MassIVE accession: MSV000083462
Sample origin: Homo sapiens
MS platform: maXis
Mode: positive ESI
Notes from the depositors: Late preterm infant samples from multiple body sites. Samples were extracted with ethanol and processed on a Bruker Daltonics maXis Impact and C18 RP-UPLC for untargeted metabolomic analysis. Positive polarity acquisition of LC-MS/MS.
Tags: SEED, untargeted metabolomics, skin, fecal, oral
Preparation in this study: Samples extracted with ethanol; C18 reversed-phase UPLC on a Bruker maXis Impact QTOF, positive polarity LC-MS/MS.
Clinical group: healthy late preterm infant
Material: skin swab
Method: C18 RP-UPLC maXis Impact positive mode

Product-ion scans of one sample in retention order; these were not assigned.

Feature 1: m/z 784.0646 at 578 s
-----
x:186.1284, intensity:598
x:244.1721, intensity:598
x:331.2101, intensity:575
x:337.1097, intensity:795
x:389.2519, intensity:999
x:447.2963, intensity:863
x:505.3365, intensity:613
x:563.3806, intensity:734
x:679.4612, intensity:787
x:725.8273, intensity:741
-----

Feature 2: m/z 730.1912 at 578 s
-----
x:108.0849, intensity:92
x:115.0766, intensity:50
x:117.0924, intensity:106
x:233.1719, intensity:55
x:505.3359, intensity:59
x:704.4752, intensity:53
x:726.4950, intensity:46
x:727.4735, intensity:997
x:727.9738, intensity:999
x:728.4753, intensity:337
-----

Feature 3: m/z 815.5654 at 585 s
-----
x:117.0912, intensity:18
x:175.1386, intensity:16
x:337.1100, intensity:43
x:365.1421, intensity:13
x:389.2572, intensity:22
x:447.2944, intensity:28
x:563.3867, intensity:14
x:679.4507, intensity:21
x:737.5086, intensity:20
x:815.5610, intensity:999
-----

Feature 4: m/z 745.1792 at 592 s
-----
x:175.1403, intensity:57
x:337.1043, intensity:40
x:380.2399, intensity:47
x:582.3914, intensity:40
x:583.3879, intensity:36
x:664.0478, intensity:38
x:745.1776, intensity:999
-----

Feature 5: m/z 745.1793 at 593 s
-----
x:115.0764, intensity:48
x:174.0723, intensity:37
x:337.1017, intensity:48
x:409.2740, intensity:52
x:447.2934, intensity:54
x:505.3397, intensity:64
x:745.1808, intensity:999
-----

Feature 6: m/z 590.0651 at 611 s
-----
x:174.0729, intensity:81
x:203.0942, intensity:32
x:204.0888, intensity:30
x:232.1148, intensity:67
x:233.1119, intensity:33
x:261.1406, intensity:34
x:438.2977, intensity:33
x:590.0651, intensity:999
-----

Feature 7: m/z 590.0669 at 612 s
-----
x:115.0782, intensity:25
x:174.0770, intensity:22
x:183.0836, intensity:23
x:203.0931, intensity:49
x:204.0891, intensity:28
x:590.0661, intensity:999
-----

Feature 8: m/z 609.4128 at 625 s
-----
x:117.0927, intensity:23
x:174.0732, intensity:29
x:203.0929, intensity:28
x:232.1120, intensity:21
x:261.1349, intensity:19
x:307.1142, intensity:18
x:313.2044, intensity:20
x:389.2515, intensity:33
x:447.3005, intensity:19
x:609.4114, intensity:999
-----

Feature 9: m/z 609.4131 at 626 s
-----
x:117.0902, intensity:17
x:174.0705, intensity:34
x:203.0964, intensity:30
x:204.0932, intensity:16
x:232.1127, intensity:17
x:233.1113, intensity:17
x:261.1378, intensity:18
x:380.2442, intensity:16
x:564.3867, intensity:19
x:609.4133, intensity:999
-----

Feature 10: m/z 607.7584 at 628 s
-----
x:155.0798, intensity:511
x:203.0917, intensity:649
x:232.1172, intensity:999
x:389.2539, intensity:611
x:505.3302, intensity:583
x:563.3768, intensity:583
x:605.4153, intensity:433
-----

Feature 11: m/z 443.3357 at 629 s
-----
x:441.3218, intensity:104
x:443.3356, intensity:999
-----

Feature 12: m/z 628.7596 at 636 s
-----
x:117.0940, intensity:21
x:174.0712, intensity:18
x:203.0934, intensity:23
x:249.0634, intensity:30
x:513.2593, intensity:19
x:563.3815, intensity:31
x:628.7600, intensity:999
-----

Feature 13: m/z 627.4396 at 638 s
-----
x:117.0921, intensity:65
x:174.0717, intensity:57
x:232.1156, intensity:63
x:389.2471, intensity:76
x:438.2895, intensity:71
x:447.2994, intensity:83
x:542.0032, intensity:96
x:624.0364, intensity:999
x:624.3818, intensity:68
x:625.0385, intensity:170
-----

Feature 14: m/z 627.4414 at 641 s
-----
x:117.0923, intensity:55
x:313.2068, intensity:40
x:389.2532, intensity:72
x:409.2690, intensity:42
x:447.2976, intensity:71
x:542.0145, intensity:98
x:563.3784, intensity:64
x:624.0341, intensity:999
x:624.3842, intensity:59
x:625.0399, intensity:156
-----

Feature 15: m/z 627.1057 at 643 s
-----
x:117.0928, intensity:41
x:174.0718, intensity:39
x:467.3115, intensity:37
x:505.3395, intensity:37
x:542.0139, intensity:61
x:560.0256, intensity:64
x:623.0321, intensity:98
x:624.0345, intensity:999
x:624.3793, intensity:46
x:625.0381, intensity:186
-----

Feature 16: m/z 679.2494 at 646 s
-----
x:190.9031, intensity:31
x:288.8856, intensity:28
x:337.1045, intensity:384
x:338.1058, intensity:71
x:365.1372, intensity:999
x:366.1380, intensity:238
x:367.1425, intensity:40
x:677.4097, intensity:33
-----

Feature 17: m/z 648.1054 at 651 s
-----
x:203.0972, intensity:29
x:337.1061, intensity:262
x:338.1081, intensity:49
x:351.2287, intensity:23
x:389.2542, intensity:25
x:409.2669, intensity:27
x:447.2968, intensity:31
x:563.3837, intensity:28
x:621.4208, intensity:34
x:648.1061, intensity:999
-----

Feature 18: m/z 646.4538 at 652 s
-----
x:117.0895, intensity:387
x:155.0827, intensity:337
x:175.1335, intensity:438
x:232.1112, intensity:370
x:337.1063, intensity:999
x:380.2481, intensity:320
x:438.2855, intensity:354
x:447.2959, intensity:474
x:467.8074, intensity:379
x:563.3917, intensity:365
-----

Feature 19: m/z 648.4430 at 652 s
-----
x:337.1062, intensity:214
x:338.1079, intensity:38
x:380.2509, intensity:21
x:389.2534, intensity:25
x:409.2691, intensity:30
x:447.2903, intensity:29
x:505.3314, intensity:28
x:563.3772, intensity:22
x:621.4253, intensity:24
x:648.4418, intensity:999
-----

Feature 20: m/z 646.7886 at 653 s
-----
x:174.0741, intensity:200
x:337.1050, intensity:999
x:351.2257, intensity:190
x:389.2525, intensity:213
x:409.2674, intensity:273
x:438.2891, intensity:292
x:447.2947, intensity:267
x:505.3394, intensity:403
x:563.3934, intensity:175
x:621.4216, intensity:354
-----

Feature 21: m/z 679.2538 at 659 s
-----
x:270.8666, intensity:52
x:288.8848, intensity:71
x:290.8784, intensity:54
x:337.1061, intensity:595
x:338.1078, intensity:85
x:365.1380, intensity:999
x:366.1381, intensity:110
x:677.4025, intensity:131
-----

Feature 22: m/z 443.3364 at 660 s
-----
x:133.9779, intensity:65
x:400.2394, intensity:35
x:441.3258, intensity:56
x:443.3361, intensity:999
-----

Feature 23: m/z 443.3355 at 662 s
-----
x:389.1729, intensity:72
x:399.2302, intensity:48
x:441.3121, intensity:68
x:443.3338, intensity:999
-----

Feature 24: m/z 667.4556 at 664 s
-----
x:186.1257, intensity:59
x:380.2481, intensity:42
x:409.2754, intensity:31
x:438.2979, intensity:32
x:447.2958, intensity:61
x:505.3310, intensity:70
x:563.3755, intensity:34
x:621.4208, intensity:30
x:664.4601, intensity:41
x:667.4539, intensity:999
-----

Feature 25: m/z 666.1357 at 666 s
-----
x:175.1344, intensity:613
x:233.1753, intensity:444
x:389.2415, intensity:604
x:409.2682, intensity:817
x:438.2867, intensity:999
x:447.2943, intensity:910
x:505.3402, intensity:404
x:563.3787, intensity:488
x:621.4144, intensity:400
x:663.4609, intensity:853
-----

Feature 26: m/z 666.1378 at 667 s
-----
x:117.0895, intensity:947
x:409.2651, intensity:680
x:438.2872, intensity:999
x:447.2914, intensity:577
x:467.3112, intensity:930
x:505.3448, intensity:801
x:525.3554, intensity:599
x:563.3763, intensity:680
x:621.4100, intensity:590
x:663.4642, intensity:599
-----

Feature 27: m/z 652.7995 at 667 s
-----
x:108.0870, intensity:72
x:117.0915, intensity:96
x:137.1075, intensity:68
x:157.1218, intensity:61
x:175.1340, intensity:80
x:337.1054, intensity:999
x:338.1075, intensity:159
x:389.2523, intensity:109
x:447.2915, intensity:61
x:563.3782, intensity:57
-----

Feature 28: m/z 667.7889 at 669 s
-----
x:380.2490, intensity:36
x:380.7534, intensity:23
x:389.2533, intensity:29
x:409.2650, intensity:30
x:447.2966, intensity:48
x:467.3091, intensity:26
x:496.3312, intensity:37
x:563.3774, intensity:40
x:621.4229, intensity:50
x:667.7881, intensity:999
-----

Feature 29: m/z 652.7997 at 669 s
-----
x:87.0459, intensity:114
x:108.0865, intensity:116
x:117.0918, intensity:128
x:137.1063, intensity:63
x:157.1051, intensity:73
x:175.1341, intensity:71
x:337.1064, intensity:999
x:338.1081, intensity:184
x:447.2979, intensity:85
x:505.3311, intensity:112
-----

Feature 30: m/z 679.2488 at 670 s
-----
x:272.8646, intensity:40
x:290.8751, intensity:47
x:337.1052, intensity:536
x:338.1085, intensity:64
x:365.1368, intensity:999
x:366.1415, intensity:178
x:367.1442, intensity:63
x:677.4122, intensity:131
-----
